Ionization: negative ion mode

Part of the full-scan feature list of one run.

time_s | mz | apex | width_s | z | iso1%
812 | 321.213 | 1.7e1 | 4 | - | -
812 | 888.699 | 4.9e1 | 7 | - | -
812 | 117.928 | 2.5e1 | 16 | - | -
812 | 201.809 | 7.1e0 | 5 | - | -
813 | 140.869 | 1.1e1 | 2 | - | -
814 | 134.882 | 7.0e1 | 6 | - | -
814 | 102.941 | 1.4e1 | 4 | - | -
814 | 134.894 | 3.3e1 | 7 | - | -
815 | 293.181 | 1.7e1 | 7 | - | -
815 | 163.858 | 1.1e1 | 4 | - | -
816 | 325.180 | 1.7e1 | 5 | - | -
816 | 134.877 | 5.1e1 | 7 | - | -
817 | 171.836 | 1.3e1 | 7 | - | -
817 | 353.209 | 1.2e1 | 5 | - | -
818 | 486.289 | 2.2e1 | 8 | - | -
818 | 481.338 | 1.4e1 | 6 | - | -
818 | 102.914 | 1.6e1 | 3 | - | -
818 | 164.838 | 1.3e1 | 4 | - | -
818 | 118.898 | 7.1e0 | 10 | - | -
818 | 137.878 | 7.1e0 | 4 | - | -
819 | 162.840 | 3.8e1 | 9 | - | -
819 | 159.866 | 1.2e1 | 6 | - | -
819 | 182.861 | 1.7e1 | 3 | - | -
820 | 406.266 | 2.4e1 | 7 | - | -
820 | 199.802 | 2.0e1 | 10 | - | -
820 | 485.278 | 5.3e1 | 7 | 1 | 35
820 | 112.985 | 1.3e1 | 7 | - | -
820 | 125.871 | 1.1e1 | 6 | - | -
821 | 263.166 | 4.8e1 | 9 | - | -
821 | 263.162 | 5.0e1 | 4 | - | -
821 | 176.827 | 1.9e1 | 13 | - | -
821 | 161.865 | 1.5e1 | 6 | - | -
821 | 188.894 | 1.2e1 | 5 | - | -
822 | 160.841 | 3.2e1 | 9 | - | -
822 | 180.863 | 2.6e1 | 12 | - | -
822 | 889.691 | 2.3e1 | 8 | - | -
822 | 102.932 | 1.3e1 | 4 | - | -
822 | 173.832 | 1.1e1 | 12 | - | -
822 | 128.927 | 7.1e0 | 3 | - | -
822 | 136.873 | 6.3e1 | 26 | - | -
